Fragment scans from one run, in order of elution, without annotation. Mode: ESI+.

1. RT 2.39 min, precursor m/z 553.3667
229.158(100);
212.107(33);
309.154(20);
440.252(18);
325.193(13);
211.151(12);
326.191(10);
230.161(9);
195.081(9);
167.087(9);
183.153(8);
308.173(7);
184.112(7);
244.129(6)

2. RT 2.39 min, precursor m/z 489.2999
233.131(100);
183.155(89);
211.147(84);
261.128(83);
279.137(55);
136.081(53);
212.148(30);
262.131(22);
116.073(21);
376.185(21);
374.204(18);
280.141(15);
86.093(13);
126.062(13)

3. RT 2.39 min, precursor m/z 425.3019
211.149(100);
197.132(69);
169.136(52);
183.153(47);
215.145(46);
312.197(20);
98.065(16);
229.159(16);
116.074(14);
185.165(10);
184.154(10);
170.138(9);
216.148(9);
315.931(8)

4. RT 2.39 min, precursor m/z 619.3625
244.168(100);
376.173(26);
104.058(21);
147.117(17);
245.129(17);
201.112(17);
488.281(15);
391.239(11);
358.161(11);
226.158(11);
363.202(10);
229.096(9);
603.350(8);
377.189(8)

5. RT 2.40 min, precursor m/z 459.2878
229.158(100);
360.193(50);
263.144(46);
205.102(23);
197.134(14);
157.101(13);
169.135(10);
361.206(10);
185.095(9);
215.147(9);
366.090(9);
183.154(9);
72.086(7);
167.075(6)

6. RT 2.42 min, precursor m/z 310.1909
244.171(100);
217.138(49);
147.118(39);
104.056(34);
120.087(29);
84.083(28);
70.068(27);
226.159(22);
300.174(21);
130.093(20);
129.104(18);
245.158(14);
218.149(12);
301.180(10)

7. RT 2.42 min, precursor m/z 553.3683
229.160(100);
212.108(51);
325.192(20);
440.255(17);
309.153(15);
343.201(14);
211.150(13);
326.182(13);
167.085(11);
183.154(9);
195.081(8);
230.163(7);
184.117(7);
267.138(6)

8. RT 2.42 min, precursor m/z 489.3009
233.132(100);
211.149(57);
261.128(44);
183.154(43);
136.081(33);
279.139(30);
263.143(23);
376.190(16);
234.133(15);
262.128(14);
374.213(10);
245.129(7);
70.068(7);
212.154(7)

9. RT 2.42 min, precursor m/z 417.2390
155.086(100);
127.092(63);
120.085(26);
116.074(22);
156.087(13);
217.134(12);
117.073(11);
70.052(9);
274.160(9);
268.055(9);
268.149(8);
212.104(8);
229.120(8);
185.164(8)

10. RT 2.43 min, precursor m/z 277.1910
167.085(100);
70.067(50);
125.076(39);
212.108(38);
86.099(32);
195.080(30);
229.168(24);
183.155(19);
184.109(18);
178.052(17);
239.151(17);
98.065(14);
150.057(12);
210.097(12)

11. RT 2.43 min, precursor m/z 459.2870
263.143(100);
360.195(79);
169.136(56);
264.149(22);
197.131(19);
361.197(15);
166.088(9);
217.133(9);
231.122(8);
397.686(8);
70.069(7);
286.112(7);
72.080(6);
213.122(6)

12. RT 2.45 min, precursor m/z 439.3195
229.159(100);
326.213(57);
183.154(39);
211.149(29);
230.161(13);
70.070(12);
126.062(12);
327.213(10);
98.065(8);
184.157(5);
86.102(4);
212.150(3);
167.152(3)

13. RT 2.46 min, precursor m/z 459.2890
263.144(100);
360.198(77);
169.138(27);
197.131(15);
361.196(11);
264.144(9);
195.122(8);
170.138(7);
98.066(6);
213.122(5);
126.053(4)

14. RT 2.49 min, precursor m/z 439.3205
229.160(100);
326.212(76);
211.148(33);
183.153(28);
327.218(10);
98.065(9);
86.100(7);
230.161(7);
70.069(6);
212.153(5);
184.157(5);
116.077(3);
195.115(3)

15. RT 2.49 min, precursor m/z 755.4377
229.159(100);
440.255(75);
212.107(74);
441.258(21);
309.148(12);
184.115(11);
230.163(11);
316.154(10);
167.086(9);
472.243(9);
203.074(8);
343.205(8);
326.173(8);
195.078(7)

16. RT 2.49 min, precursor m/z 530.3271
229.159(100);
155.086(23);
217.135(21);
230.165(12);
302.148(11);
383.225(11);
127.091(11);
245.137(8);
457.492(8);
269.147(8);
214.175(7);
120.085(7);
130.071(7);
228.127(7)

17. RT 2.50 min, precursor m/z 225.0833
179.065(100);
153.051(18);
180.068(18);
207.057(18);
152.052(13);
101.035(10);
197.075(10);
117.039(10);
126.053(10);
170.063(8);
182.080(6);
208.058(6);
169.084(6);
128.056(5)

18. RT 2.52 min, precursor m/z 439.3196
229.158(100);
326.211(66);
211.147(46);
183.153(44);
86.101(10);
230.161(9);
116.074(9);
327.218(8);
98.062(8);
70.070(7);
212.150(5);
184.156(5);
126.062(5);
328.212(3)

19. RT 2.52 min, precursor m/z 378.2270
229.158(100);
167.083(78);
212.108(68);
70.070(63);
157.065(61);
175.074(54);
203.068(35);
201.131(33);
184.112(32);
230.162(31);
86.099(24);
195.081(23);
309.156(23);
270.143(21)

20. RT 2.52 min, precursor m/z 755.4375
229.160(100);
440.254(62);
212.107(52);
441.255(13);
184.111(11);
230.163(10);
316.154(8);
309.149(7);
167.087(6);
527.247(6);
423.223(6);
343.203(6);
413.208(5);
213.110(3)

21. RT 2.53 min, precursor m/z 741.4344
230.117(100);
365.222(41);
484.294(36);
512.293(36);
213.095(27);
302.157(24);
217.135(20);
155.084(15);
245.138(15);
183.152(14);
513.288(14);
252.135(13);
358.218(13);
594.327(13)

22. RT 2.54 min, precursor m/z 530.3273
229.157(100);
155.084(51);
383.231(27);
127.088(26);
286.180(23);
217.138(20);
302.154(15);
376.230(13);
245.128(11);
157.087(8);
216.102(8);
371.206(8);
131.069(7);
221.125(7)

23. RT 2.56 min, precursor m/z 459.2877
263.144(100);
360.198(73);
197.131(23);
169.137(23);
264.146(11);
364.225(8);
348.195(6);
361.199(5);
195.119(5);
126.055(4);
217.134(4);
265.152(4);
200.105(3)

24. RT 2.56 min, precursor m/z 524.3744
197.132(100);
169.137(72);
213.160(36);
215.141(32);
312.192(29);
229.161(26);
185.170(25);
170.136(23);
310.221(22);
198.133(17);
86.101(15);
70.070(14);
261.140(13);
216.145(12)

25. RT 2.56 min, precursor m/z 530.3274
229.158(100);
155.086(25);
286.181(16);
230.167(15);
217.137(13);
127.090(10);
383.234(10);
302.155(9);
233.094(8);
274.159(8);
252.144(8);
400.221(7);
358.182(6);
313.162(6)

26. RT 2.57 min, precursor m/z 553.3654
326.210(100);
229.160(88);
200.146(12);
327.214(11);
344.183(11);
195.114(8);
183.125(8);
439.200(6);
328.218(6);
343.198(6);
212.109(6);
230.163(6);
119.061(5);
86.102(5)

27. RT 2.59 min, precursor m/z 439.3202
211.149(100);
183.154(92);
229.159(31);
326.211(24);
116.076(16);
70.070(11);
212.150(11);
324.232(11);
86.100(11);
184.157(9)

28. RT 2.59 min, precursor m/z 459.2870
263.146(100);
360.196(67);
169.138(29);
197.129(27);
364.229(18);
98.064(11);
251.143(11);
264.152(10);
361.196(10);
126.058(7);
70.070(7);
245.130(7);
318.213(6);
72.089(5)

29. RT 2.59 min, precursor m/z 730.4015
244.169(100);
217.138(18);
226.159(17);
488.288(15);
340.134(14);
245.169(9);
147.118(7);
129.107(6);
167.084(6);
459.210(3)

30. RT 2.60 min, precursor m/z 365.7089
244.174(100);
167.085(59);
217.142(41);
147.115(39);
245.159(18);
120.084(16);
130.093(15);
354.188(11);
129.103(11);
71.072(10);
209.126(10);
215.091(10);
70.071(9);
243.086(9)

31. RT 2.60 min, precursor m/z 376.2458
229.158(100);
120.082(30);
230.161(22);
70.071(19);
183.141(10);
116.075(10);
259.145(9);
297.206(9);
84.085(9);
226.162(9);
311.191(9);
217.134(9);
220.122(9);
170.063(8)

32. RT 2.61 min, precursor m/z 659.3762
344.187(100);
169.102(36);
227.106(27);
245.137(21);
217.135(15);
199.113(13);
491.250(11);
326.205(11);
345.194(9);
298.161(9);
317.174(9);
229.121(9);
141.103(8);
183.115(8)

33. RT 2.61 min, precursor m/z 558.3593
263.144(100);
360.195(79);
361.199(25);
264.145(10);
171.152(9);
229.157(8);
344.192(8);
244.141(7);
326.214(6);
180.099(6);
72.086(6);
226.120(6);
195.119(5);
183.158(5)

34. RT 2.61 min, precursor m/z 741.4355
230.118(100);
337.233(58);
365.227(47);
484.297(42);
183.155(41);
512.287(40);
217.139(36);
240.178(25);
252.138(25);
155.075(24);
302.153(24);
285.183(23);
485.285(23);
120.079(23)

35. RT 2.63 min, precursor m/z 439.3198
211.149(100);
183.154(95);
229.159(40);
326.212(24);
116.077(15);
70.068(14);
86.100(13);
212.151(9);
98.064(8);
184.154(7);
324.232(6);
230.159(4);
255.173(3);
126.056(3)

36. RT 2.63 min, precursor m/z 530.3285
229.158(100);
383.230(43);
155.087(36);
217.137(22);
286.179(18);
245.134(12);
127.092(11);
302.157(10);
230.161(10);
120.088(8);
70.066(6);
240.180(6);
252.136(6);
384.235(5)

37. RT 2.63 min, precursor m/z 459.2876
263.144(100);
360.195(77);
197.133(41);
361.198(27);
169.139(19);
264.147(17);
70.071(13);
364.217(10);
251.139(9);
195.118(9);
98.063(9);
226.149(7);
306.218(7);
366.285(6)

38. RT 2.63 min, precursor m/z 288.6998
110.077(100);
223.159(66);
116.076(28);
178.137(25);
251.151(18);
206.135(13);
86.102(10);
109.982(10);
252.234(9);
161.123(7);
111.083(7);
149.106(7);
183.157(7);
253.060(7)

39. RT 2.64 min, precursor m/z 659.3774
344.188(100);
227.107(33);
169.101(25);
141.107(24);
491.255(18);
345.187(17);
316.172(16);
229.124(13);
247.131(11);
199.118(10);
298.157(10);
120.088(9);
245.123(6);
217.140(6)

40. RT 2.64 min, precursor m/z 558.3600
360.196(100);
263.144(88);
264.147(12);
171.152(10);
195.117(10);
361.199(9);
199.147(8);
70.071(5);
126.056(4);
229.156(4)

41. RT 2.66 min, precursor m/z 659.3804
344.188(100);
227.107(42);
169.103(38);
141.106(23);
199.112(22);
345.190(19);
229.123(17);
316.171(14);
491.253(13);
217.139(11);
245.131(10);
326.178(9);
120.088(8);
247.134(7)

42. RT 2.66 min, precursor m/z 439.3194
211.149(100);
183.154(75);
326.210(33);
229.161(29);
116.074(20);
212.151(11);
324.235(10);
86.102(10);
70.070(8);
184.159(7);
167.150(7);
327.222(4);
87.104(4);
296.239(4)

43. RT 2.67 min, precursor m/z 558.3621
360.197(100);
263.144(82);
361.201(20);
264.150(8);
171.154(7);
199.147(7)

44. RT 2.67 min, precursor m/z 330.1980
169.102(100);
217.139(68);
141.105(54);
227.099(49);
298.160(44);
270.164(43);
70.069(32);
183.113(27);
199.119(27);
245.129(26);
316.167(22);
84.051(20);
120.083(19);
72.086(15)

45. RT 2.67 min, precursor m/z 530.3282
229.160(100);
155.086(22);
217.138(13);
230.157(11);
120.086(11);
127.093(10);
383.231(10);
302.154(9);
284.138(9);
245.132(8);
286.184(5);
70.069(4);
303.160(3);
233.093(3)

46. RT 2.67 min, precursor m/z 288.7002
110.075(100);
223.159(84);
178.140(83);
116.077(36);
251.155(26);
70.070(25);
183.147(15);
138.079(11);
95.063(10);
107.062(9);
207.139(9);
190.845(9);
210.127(8);
235.151(8)

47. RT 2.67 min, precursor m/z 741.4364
230.120(100);
155.085(81);
337.229(77);
484.293(70);
183.157(63);
512.295(35);
285.197(27);
365.227(27);
217.136(26);
338.229(24);
497.278(23);
240.180(18);
370.224(17);
513.301(17)

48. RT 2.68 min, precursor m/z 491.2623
217.136(100);
245.131(76);
376.175(53);
120.085(44);
104.056(42);
229.109(31);
201.110(29);
263.151(27);
377.175(20);
329.164(19);
202.120(15);
116.075(15);
349.655(15);
360.185(14)

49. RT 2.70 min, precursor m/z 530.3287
229.158(100);
155.085(20);
127.089(17);
120.086(9);
230.158(9);
217.137(7);
286.182(7);
383.229(6);
245.127(6);
284.160(5);
384.235(5);
302.156(4);
371.217(3)

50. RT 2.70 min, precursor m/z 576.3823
251.153(100);
223.159(92);
211.148(51);
183.151(36);
326.212(31);
224.166(26);
252.165(14);
229.154(12);
178.141(11);
110.080(8);
152.133(8);
341.154(8);
206.127(7);
327.212(7)

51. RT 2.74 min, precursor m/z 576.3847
251.158(100);
211.147(98);
223.158(67);
326.209(53);
183.152(49);
178.136(26);
252.156(24);
327.221(20);
110.074(17);
439.296(15);
206.126(15);
461.288(14);
224.159(13);
433.238(10)

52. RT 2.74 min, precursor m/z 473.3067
229.161(100);
217.141(42);
218.138(21);
230.167(14);
226.186(10);
183.160(9);
247.047(9);
215.146(9);
181.135(8);
284.142(8);
182.046(8);
203.099(8);
223.057(8);
184.079(8)

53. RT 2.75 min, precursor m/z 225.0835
179.062(100);
207.059(49);
181.075(23);
170.063(13);
180.066(11);
197.079(9);
152.050(8);
153.051(7);
154.049(6);
171.058(6);
208.068(6);
130.041(5);
128.060(5);
155.064(5)

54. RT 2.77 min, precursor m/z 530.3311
229.159(100);
155.085(26);
230.163(14);
127.092(12);
383.233(11);
286.183(8);
120.087(8);
217.136(7);
302.153(6);
284.137(4);
337.224(4);
245.131(3);
70.067(3);
128.095(3)

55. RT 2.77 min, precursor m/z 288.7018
110.076(100);
223.158(73);
178.136(69);
116.076(20);
251.154(17);
70.071(11);
86.102(8);
206.137(8);
83.065(6);
111.074(6);
224.164(6);
95.065(6);
183.157(5);
179.141(4)

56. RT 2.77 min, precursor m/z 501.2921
230.119(100);
229.105(34);
337.228(33);
183.152(31);
136.078(31);
155.085(31);
70.071(30);
184.082(28);
245.132(26);
233.132(26);
408.199(22);
217.140(21);
261.129(21);
213.091(20)

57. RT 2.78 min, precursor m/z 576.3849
223.160(100);
211.148(92);
251.153(81);
183.155(68);
326.216(42);
110.075(27);
116.075(18);
178.134(14);
252.155(12);
224.163(10);
461.288(9);
206.131(7);
212.146(6);
288.911(5)

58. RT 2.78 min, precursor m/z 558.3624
360.197(100);
263.143(93);
361.201(22);
264.151(17);
166.084(8);
217.143(7);
362.197(7);
155.080(7);
171.151(7);
245.137(7);
229.155(7);
539.040(6);
244.160(6);
72.086(6)

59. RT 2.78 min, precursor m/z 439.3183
326.212(100);
229.157(70);
211.149(25);
327.208(24);
126.060(21);
183.156(14);
213.132(12);
70.071(12);
230.160(10);
423.778(10);
98.059(8);
216.111(8);
190.071(7);
226.100(7)

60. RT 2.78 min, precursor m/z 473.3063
229.161(100);
247.046(20);
217.137(15);
230.160(11);
121.086(8);
195.122(7);
330.206(7);
407.676(7);
215.140(7);
120.085(6);
93.087(6);
116.075(6);
70.068(6);
173.085(6)

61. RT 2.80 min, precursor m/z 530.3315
229.161(100);
155.085(29);
127.091(19);
230.162(10);
284.145(8);
302.153(6);
70.069(4);
183.154(3)

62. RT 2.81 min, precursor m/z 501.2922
230.120(100);
183.151(51);
213.090(34);
252.132(31);
337.224(31);
261.126(31);
245.133(25);
231.124(21);
301.193(20);
233.130(19);
217.136(19);
155.084(15);
408.190(14);
70.068(14)

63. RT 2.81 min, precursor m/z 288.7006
110.077(100);
178.137(77);
223.160(67);
251.155(33);
70.066(32);
116.074(30);
206.130(20);
224.159(18);
95.065(15);
161.103(12);
179.136(9);
153.157(8);
175.062(8);
83.065(8)

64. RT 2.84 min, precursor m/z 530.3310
229.160(100);
155.085(22);
127.091(12);
230.163(9);
70.070(4);
284.146(4);
302.155(3)

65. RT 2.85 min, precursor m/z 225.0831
179.064(100);
207.061(58);
152.056(24);
180.067(14);
208.062(13);
153.050(10);
181.077(9);
197.075(8);
171.065(6);
215.221(5);
128.043(5);
129.055(4);
182.088(4);
178.052(4)

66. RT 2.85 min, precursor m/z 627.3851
229.157(100);
383.230(90);
155.086(40);
365.221(38);
530.302(26);
337.225(24);
286.181(22);
211.145(20);
217.130(19);
317.678(15);
399.217(15);
270.188(13);
199.077(12);
252.133(12)

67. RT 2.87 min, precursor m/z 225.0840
179.063(100);
207.057(53);
180.069(20);
208.061(14);
153.049(10);
181.072(9);
152.050(8);
170.063(7);
197.080(7);
171.066(7);
150.041(5);
120.081(4);
201.061(4);
123.044(3)

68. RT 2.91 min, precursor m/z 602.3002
217.138(100);
245.135(65);
70.069(25);
340.128(25);
360.195(22);
229.156(15);
263.149(14);
257.101(13);
243.087(11);
272.140(10);
218.144(9);
213.122(9);
115.088(8);
117.073(8)

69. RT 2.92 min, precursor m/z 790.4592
383.234(100);
229.161(55);
233.130(26);
155.083(25);
286.183(22);
261.129(17);
337.226(16);
136.078(15);
408.195(14);
217.139(14);
384.242(12);
530.298(10);
627.348(10);
172.114(7)

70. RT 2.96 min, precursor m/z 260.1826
159.069(100);
242.161(71);
175.066(57);
147.069(34);
105.046(33);
130.063(33);
225.104(32);
237.070(31);
176.070(27);
197.085(27);
184.080(25);
198.097(25);
258.149(24);
144.050(23)

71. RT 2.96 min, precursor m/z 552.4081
229.157(100);
211.148(45);
183.150(44);
230.158(25);
212.155(11);
324.224(11);
342.245(9);
421.274(8);
235.125(7);
184.156(7);
343.240(7);
420.195(7);
126.053(6);
306.216(6)

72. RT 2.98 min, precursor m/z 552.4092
229.158(100);
211.150(39);
183.154(19);
230.165(12);
324.234(6);
306.219(5);
86.100(5);
184.155(4);
405.849(3);
329.186(3);
342.254(3);
345.091(3);
236.217(3)

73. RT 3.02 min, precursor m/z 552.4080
229.160(100);
211.147(33);
183.153(20);
70.071(10);
324.230(8);
212.153(6);
439.292(6);
230.161(5)

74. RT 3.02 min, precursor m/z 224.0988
179.064(100);
207.059(23);
180.066(15);
152.055(9);
153.050(8);
208.062(6);
197.077(5);
181.080(5);
170.065(4)

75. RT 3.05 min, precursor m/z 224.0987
179.064(100);
207.057(31);
180.065(18);
181.087(10);
152.056(8);
171.053(7);
197.077(7);
153.050(5);
208.071(4);
130.049(3)

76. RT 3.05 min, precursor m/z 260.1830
175.063(100);
176.067(68);
159.072(67);
163.062(25);
142.982(25);
186.092(24);
188.072(24);
213.076(22);
158.055(21);
160.081(21);
104.043(19);
147.065(19);
214.138(17);
258.170(17)

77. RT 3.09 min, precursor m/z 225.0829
179.064(100);
207.062(16);
180.066(14);
170.064(9);
171.058(8);
153.053(8);
152.051(8);
208.060(6);
120.043(6);
159.074(3);
197.080(3)

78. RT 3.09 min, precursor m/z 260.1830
175.066(100);
159.073(70);
146.062(48);
162.054(30);
172.079(28);
176.069(25);
147.071(21);
242.158(21);
173.018(20);
186.089(18);
229.071(16);
184.081(14);
143.073(14);
199.113(13)

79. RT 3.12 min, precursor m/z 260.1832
175.068(100);
159.070(53);
242.154(52);
160.083(46);
176.067(46);
146.057(35);
186.096(35);
258.156(34);
172.081(33);
147.071(31);
200.104(30);
162.055(26);
174.059(25);
118.068(22)

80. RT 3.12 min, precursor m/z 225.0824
179.064(100);
207.057(43);
178.031(24);
180.064(19);
170.068(9);
171.064(8);
153.048(7);
152.054(6);
208.058(6);
150.041(6);
197.081(6);
92.050(6);
196.085(6);
180.912(5)

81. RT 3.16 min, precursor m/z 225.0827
179.065(100);
207.061(36);
152.051(15);
180.063(12);
197.077(8);
171.059(6);
208.065(6);
178.050(4);
120.051(3);
154.058(3)

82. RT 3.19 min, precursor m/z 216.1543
159.072(100);
172.080(15);
160.078(10);
120.050(5);
92.050(4);
93.056(4);
177.134(4);
158.066(4);
162.055(4);
177.058(3);
200.104(3)

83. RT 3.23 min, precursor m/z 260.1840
159.072(100);
175.064(74);
186.092(35);
158.062(32);
188.075(31);
176.075(28);
146.059(23);
117.052(22);
160.074(21);
147.070(19);
162.059(18);
120.050(17);
206.960(15);
214.109(14)

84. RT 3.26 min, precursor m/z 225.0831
179.064(100);
207.058(37);
180.066(15);
152.055(11);
208.065(8);
153.056(6);
197.070(5);
181.075(5);
128.050(3)

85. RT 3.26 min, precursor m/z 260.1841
175.064(100);
159.069(39);
176.075(32);
188.073(31);
147.068(21);
173.085(16);
162.062(16);
172.091(13);
252.942(10);
119.053(10);
189.078(10);
242.151(10);
120.050(9);
130.066(9)

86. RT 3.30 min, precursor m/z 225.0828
179.064(100);
207.059(46);
153.052(13);
208.061(11);
180.062(10);
170.062(7);
152.052(7);
197.075(7);
171.058(5);
159.069(4)

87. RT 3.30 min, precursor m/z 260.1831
175.066(100);
159.072(59);
147.067(40);
172.078(31);
186.096(29);
188.071(23);
146.070(21);
258.162(19);
200.104(19);
148.074(14);
164.122(14);
162.058(12);
177.074(12);
158.151(10)

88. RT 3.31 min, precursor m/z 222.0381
179.065(100);
207.062(27);
152.056(6);
170.054(4);
197.076(3);
153.050(3)

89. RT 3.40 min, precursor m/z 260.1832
175.068(100);
147.071(33);
159.070(32);
186.091(22);
176.070(19);
188.070(16);
158.062(15);
162.060(15);
258.158(12);
174.068(10);
160.076(8);
202.089(7);
146.062(7);
173.093(6)

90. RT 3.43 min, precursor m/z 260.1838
175.067(100);
147.071(33);
159.071(29);
188.073(26);
172.078(15);
162.060(15);
176.069(14);
186.091(12);
146.060(10);
158.062(8);
198.124(8);
258.162(7);
148.075(6);
173.085(6)

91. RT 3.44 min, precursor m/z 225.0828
179.062(100);
207.060(49);
180.066(21);
184.083(18);
208.062(18);
178.043(10);
153.043(9);
152.052(8);
197.074(8);
171.053(7);
125.046(7);
170.054(7);
177.100(7);
130.041(6)

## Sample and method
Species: Pseudomonas aeruginosa
MS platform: microTOF LC
Preparation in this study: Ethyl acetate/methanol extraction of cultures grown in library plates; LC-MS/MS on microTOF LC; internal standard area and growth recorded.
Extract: ethyl acetate/methanol
Strain: PA14
Genotype: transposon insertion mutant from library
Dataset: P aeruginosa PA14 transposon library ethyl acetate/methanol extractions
